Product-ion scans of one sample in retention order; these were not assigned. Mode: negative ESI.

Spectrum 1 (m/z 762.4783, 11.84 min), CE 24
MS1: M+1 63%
61.987,100.0
627.519,14.3
276.082,7.6
392.117,7.3
109.982,7.2
92.076,6.5
91.052,6.2
76.930,6.1
63.954,5.9

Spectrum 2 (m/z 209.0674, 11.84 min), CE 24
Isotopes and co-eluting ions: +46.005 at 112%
61.987,100.0
209.066,49.7
207.012,31.1
119.962,24.2
76.969,22.2
191.057,19.0
92.074,13.2
163.914,9.9
69.878,8.9

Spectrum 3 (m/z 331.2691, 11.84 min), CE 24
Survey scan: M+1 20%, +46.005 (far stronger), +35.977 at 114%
331.268,100.0
92.077,26.9
61.987,19.3
164.917,19.2
92.072,18.8
146.965,17.3

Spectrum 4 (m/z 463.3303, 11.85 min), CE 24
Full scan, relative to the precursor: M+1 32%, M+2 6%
59.013,100.0
61.987,19.3
92.074,12.5
461.337,8.7
198.764,4.2
324.177,4.1
91.116,4.0
154.050,4.0
199.976,3.7
151.041,3.5
152.064,3.4

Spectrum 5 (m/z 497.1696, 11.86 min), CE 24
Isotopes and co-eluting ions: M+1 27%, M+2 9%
497.169,100.0
61.987,25.1
92.076,19.7
281.035,11.8
172.989,11.4
223.086,10.1
94.000,9.6
103.868,9.0
88.003,8.6

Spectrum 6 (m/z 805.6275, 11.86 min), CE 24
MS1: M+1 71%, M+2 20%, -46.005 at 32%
627.523,100.0
628.526,72.7
759.614,64.7
92.077,41.8
92.072,37.7
182.852,30.2
61.987,26.7
760.619,25.1
665.800,23.3
227.934,19.9
152.956,19.9

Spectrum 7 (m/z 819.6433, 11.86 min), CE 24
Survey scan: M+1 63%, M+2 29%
627.525,100.0
628.521,37.5
760.620,25.5
759.613,20.0
61.987,20.0
236.289,13.2
139.077,11.9

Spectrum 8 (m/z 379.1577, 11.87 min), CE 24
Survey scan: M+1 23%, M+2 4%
311.170,100.0
297.154,21.8
312.173,14.0
285.999,8.6
121.992,6.5
61.987,6.1

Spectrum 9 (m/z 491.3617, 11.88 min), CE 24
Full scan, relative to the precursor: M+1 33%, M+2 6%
336.611,100.0
181.955,89.6
267.009,81.7
117.951,77.0
158.794,75.9
80.767,72.1

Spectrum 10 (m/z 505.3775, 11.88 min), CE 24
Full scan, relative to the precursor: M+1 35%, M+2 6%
59.013,100.0
459.329,12.5
445.357,7.5
460.334,5.5
446.358,2.2

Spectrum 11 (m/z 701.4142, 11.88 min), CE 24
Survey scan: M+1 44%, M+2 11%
61.987,100.0
699.475,19.9
255.233,12.2
655.341,6.1
580.380,5.9
329.660,5.5
671.600,5.1
447.454,4.8
146.964,4.7
285.931,4.6
68.888,4.0
74.045,3.7

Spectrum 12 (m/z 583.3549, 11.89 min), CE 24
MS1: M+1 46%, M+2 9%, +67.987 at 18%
391.236,100.0
523.334,43.4
392.239,33.2
61.987,21.5
290.094,16.5
241.097,16.4
246.209,15.1
235.859,14.6
217.959,13.8
50.027,11.0

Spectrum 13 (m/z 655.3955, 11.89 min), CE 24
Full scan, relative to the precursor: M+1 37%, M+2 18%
505.322,100.0
463.278,90.1
464.266,69.4
146.965,58.5
163.973,45.5

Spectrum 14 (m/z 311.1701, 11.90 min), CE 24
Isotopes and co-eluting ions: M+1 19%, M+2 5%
311.170,100.0
183.012,1.1

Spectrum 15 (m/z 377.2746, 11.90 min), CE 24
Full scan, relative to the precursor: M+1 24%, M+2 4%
92.077,100.0
61.987,75.3
92.072,67.2
135.012,48.1

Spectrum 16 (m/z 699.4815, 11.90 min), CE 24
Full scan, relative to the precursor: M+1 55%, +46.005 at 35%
699.480,100.0
61.987,95.6
506.327,12.6
92.074,7.8
326.222,7.7
119.985,7.0
110.925,6.9
115.105,6.5
102.985,6.4
97.053,6.4
118.066,5.8

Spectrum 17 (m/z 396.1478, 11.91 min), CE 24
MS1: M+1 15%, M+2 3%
311.169,100.0
61.987,28.5
312.173,22.7
339.201,14.9
83.049,6.5
353.418,4.7
62.914,4.2

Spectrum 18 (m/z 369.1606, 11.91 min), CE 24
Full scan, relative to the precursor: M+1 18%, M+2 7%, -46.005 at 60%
61.987,100.0
311.170,86.6
166.575,24.9
154.410,22.5
73.084,19.5

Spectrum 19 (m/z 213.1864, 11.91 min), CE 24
213.186,100.0
61.987,39.7
180.033,22.1
167.872,20.1
59.012,19.8
168.989,15.2
83.024,10.0
197.992,9.7
153.103,8.9
180.857,8.4
169.161,7.8
124.958,7.8
57.974,6.9

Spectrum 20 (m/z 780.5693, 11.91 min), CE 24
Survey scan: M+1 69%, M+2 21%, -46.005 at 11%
61.987,100.0
275.133,11.6
130.866,10.6
241.830,9.9
403.833,9.4
246.242,9.3
113.112,9.3
83.024,9.1

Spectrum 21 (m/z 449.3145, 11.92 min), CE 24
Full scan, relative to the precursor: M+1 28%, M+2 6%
61.987,100.0
146.965,88.0
269.031,62.6
398.920,60.8
376.188,60.7
205.249,58.7

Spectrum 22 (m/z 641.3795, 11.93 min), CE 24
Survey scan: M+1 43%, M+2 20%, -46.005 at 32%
463.275,100.0
505.321,70.4
595.372,60.5
464.278,52.9
92.076,51.3
506.325,47.7
383.007,42.2
204.927,40.4
466.161,40.2
283.262,40.2
56.938,40.0
128.970,38.9
50.016,36.3
198.990,35.9
92.071,34.2
51.900,28.1

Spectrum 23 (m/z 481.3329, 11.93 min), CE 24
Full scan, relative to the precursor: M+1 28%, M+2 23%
92.073,100.0
61.987,85.0
146.965,69.8
311.168,56.2
92.078,48.4
410.876,45.9
261.778,45.4
312.836,44.7
152.911,42.8
283.883,40.6

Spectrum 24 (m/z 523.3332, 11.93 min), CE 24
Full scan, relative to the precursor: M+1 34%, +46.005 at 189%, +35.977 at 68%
391.237,100.0
61.987,62.4
392.237,38.3
92.074,28.5
146.965,27.1
347.062,22.2
73.916,16.8
51.034,14.3

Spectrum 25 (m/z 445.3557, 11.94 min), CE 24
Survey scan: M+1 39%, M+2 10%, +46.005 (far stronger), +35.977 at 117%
445.354,100.0
325.187,64.7
92.077,47.3
92.072,46.8
375.797,25.0
103.976,24.0
427.383,23.8
416.977,23.1
411.742,23.0

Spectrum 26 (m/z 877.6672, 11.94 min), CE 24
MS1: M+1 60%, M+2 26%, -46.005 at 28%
741.604,100.0
831.667,94.3
745.162,93.5
699.563,85.4
146.965,74.4
834.418,72.3
296.311,67.9
593.782,63.7
293.079,55.3
77.063,52.0

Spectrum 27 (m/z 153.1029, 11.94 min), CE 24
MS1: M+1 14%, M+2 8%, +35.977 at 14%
81.044,100.0
59.012,77.1
95.060,60.9
83.049,46.8
153.102,39.3
108.899,32.8
65.997,30.2
138.946,25.6
67.014,23.3

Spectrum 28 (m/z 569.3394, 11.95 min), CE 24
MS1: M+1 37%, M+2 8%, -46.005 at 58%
391.234,100.0
392.238,39.2
121.028,35.8
523.334,35.5
83.049,19.5
61.987,18.7
524.334,16.6
460.487,15.8
241.964,15.1
173.013,14.1
356.073,13.8
92.076,13.0
340.120,12.8
140.174,12.7
67.939,11.4

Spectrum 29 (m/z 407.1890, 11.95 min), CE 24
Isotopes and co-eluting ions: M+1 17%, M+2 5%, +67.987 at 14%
339.201,100.0
325.184,91.1
61.987,32.0
340.205,16.9
126.942,15.5
245.893,12.6
218.798,12.1
237.263,12.0

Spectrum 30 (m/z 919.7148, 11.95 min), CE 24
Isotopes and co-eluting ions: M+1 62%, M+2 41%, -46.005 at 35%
741.606,100.0
742.608,87.2
92.073,54.6
115.920,42.3
625.566,41.2
441.256,39.7
92.078,38.2
841.154,36.7
676.029,35.5
400.689,34.8
751.302,34.8
645.606,34.5
130.033,33.3
272.220,32.0
527.696,30.4

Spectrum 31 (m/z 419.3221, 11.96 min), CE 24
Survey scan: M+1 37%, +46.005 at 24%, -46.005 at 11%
92.075,100.0
417.210,73.0
301.251,51.9
300.236,47.5
59.013,47.3
61.987,42.5
234.945,42.0
58.906,39.1

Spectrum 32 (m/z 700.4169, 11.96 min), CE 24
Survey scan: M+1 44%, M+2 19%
61.987,100.0
255.234,9.1
92.076,5.4
336.990,5.1
83.866,4.6
87.983,4.4
79.006,3.8
73.933,3.7

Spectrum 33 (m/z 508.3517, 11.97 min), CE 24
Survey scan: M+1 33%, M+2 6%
61.987,100.0
59.012,60.5
146.965,4.9
247.754,4.6
190.203,4.1
182.878,4.0
92.075,3.9
68.971,3.4
65.053,3.3

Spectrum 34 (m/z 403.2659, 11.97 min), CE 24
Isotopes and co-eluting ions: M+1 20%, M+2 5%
403.265,100.0
61.987,35.5
269.034,14.8
146.824,11.8
365.957,11.7
146.965,11.2
141.928,10.2
66.929,7.7

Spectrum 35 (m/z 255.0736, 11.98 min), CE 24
253.218,100.0
61.987,66.2

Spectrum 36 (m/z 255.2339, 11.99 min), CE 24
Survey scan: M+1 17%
255.233,100.0
253.218,1.4

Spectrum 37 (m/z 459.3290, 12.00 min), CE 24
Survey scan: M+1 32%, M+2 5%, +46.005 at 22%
459.328,100.0
51.038,5.2
339.201,2.3
116.883,1.9
378.834,1.9

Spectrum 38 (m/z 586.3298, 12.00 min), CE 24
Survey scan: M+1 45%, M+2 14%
61.987,100.0
255.234,8.4
92.075,7.1
185.089,4.8
146.965,4.6
61.051,4.6
190.893,4.2
80.894,3.7
51.035,3.0

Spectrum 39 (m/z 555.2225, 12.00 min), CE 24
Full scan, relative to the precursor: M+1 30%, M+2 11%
61.987,100.0
497.169,78.1
429.228,50.3
346.868,44.0
226.209,43.0
424.845,40.2
120.147,39.6
519.492,38.2
76.986,34.2
172.085,33.9
82.046,33.4

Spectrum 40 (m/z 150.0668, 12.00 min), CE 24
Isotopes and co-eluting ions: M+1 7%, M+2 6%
65.013,100.0
83.024,78.7
61.987,57.9
65.997,50.2
92.024,39.9
150.066,35.0
136.016,27.8
62.984,27.1
133.076,26.6
63.991,26.1

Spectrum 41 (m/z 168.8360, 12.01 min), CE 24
168.836,100.0
83.024,64.6
61.987,47.9
59.012,12.8
132.867,10.6
90.922,6.4
125.071,5.3
167.001,5.2
110.914,5.2
103.987,4.6

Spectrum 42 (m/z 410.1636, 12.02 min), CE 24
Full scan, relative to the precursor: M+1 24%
325.185,100.0
326.188,27.7
61.987,19.1
318.387,7.3
306.066,6.9
179.918,6.4
56.023,5.5

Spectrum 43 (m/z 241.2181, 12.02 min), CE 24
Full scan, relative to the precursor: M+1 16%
241.217,100.0
61.987,26.6
92.075,13.2
59.013,10.1
145.928,5.6
239.202,5.3
209.915,4.3
57.974,4.3
57.930,3.4

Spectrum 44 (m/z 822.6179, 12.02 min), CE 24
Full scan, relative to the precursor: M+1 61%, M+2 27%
61.987,100.0
628.522,5.3
776.858,4.2
92.073,3.8
92.078,3.6
190.002,3.4

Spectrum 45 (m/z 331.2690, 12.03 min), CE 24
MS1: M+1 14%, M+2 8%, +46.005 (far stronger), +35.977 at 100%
331.269,100.0
256.237,21.2
247.048,21.2
61.987,19.8

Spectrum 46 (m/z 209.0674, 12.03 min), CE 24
61.987,100.0
209.067,62.2
207.012,47.8
92.074,31.6
191.056,30.8
76.969,29.1
119.962,28.7
117.946,20.8
59.013,18.3
151.951,15.2
161.845,14.5

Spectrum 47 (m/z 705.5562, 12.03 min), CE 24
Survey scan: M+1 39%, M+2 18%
645.534,100.0
646.530,50.6
61.987,43.9
630.445,32.7
211.202,29.9
76.085,29.5
160.798,29.5
55.054,26.2

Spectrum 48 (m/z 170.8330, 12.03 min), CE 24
170.833,100.0
61.987,26.1
168.836,25.4
125.892,25.2
59.012,12.3
89.023,6.9
127.112,6.7
169.087,5.9
134.865,5.9
127.076,4.5
125.096,4.4
168.989,4.0
69.880,3.7
57.946,3.2
113.014,3.1
55.910,2.3

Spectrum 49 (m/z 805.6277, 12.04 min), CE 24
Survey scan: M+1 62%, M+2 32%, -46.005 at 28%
627.525,100.0
759.615,47.5
628.527,31.2
92.075,23.1
760.618,21.7
255.235,16.0
491.327,15.8
223.904,13.7
72.917,13.3
96.043,13.0

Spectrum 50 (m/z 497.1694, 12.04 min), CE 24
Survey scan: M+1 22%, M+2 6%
497.169,100.0
61.987,31.4
146.965,21.8
92.075,18.4
172.990,13.8
163.902,12.1

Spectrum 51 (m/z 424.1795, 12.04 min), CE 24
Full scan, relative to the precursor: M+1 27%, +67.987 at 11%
339.201,100.0
61.987,31.4
83.049,20.6
92.074,18.3
340.203,18.0
147.180,8.7
70.921,7.6
163.092,7.5
404.188,7.5
73.978,6.6

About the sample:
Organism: Homo sapiens
Acquired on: Thermo Q Exactive Orbitrap
Strain: K562
Genotype: IFITM3 overexpression
Material: cultured cells
Run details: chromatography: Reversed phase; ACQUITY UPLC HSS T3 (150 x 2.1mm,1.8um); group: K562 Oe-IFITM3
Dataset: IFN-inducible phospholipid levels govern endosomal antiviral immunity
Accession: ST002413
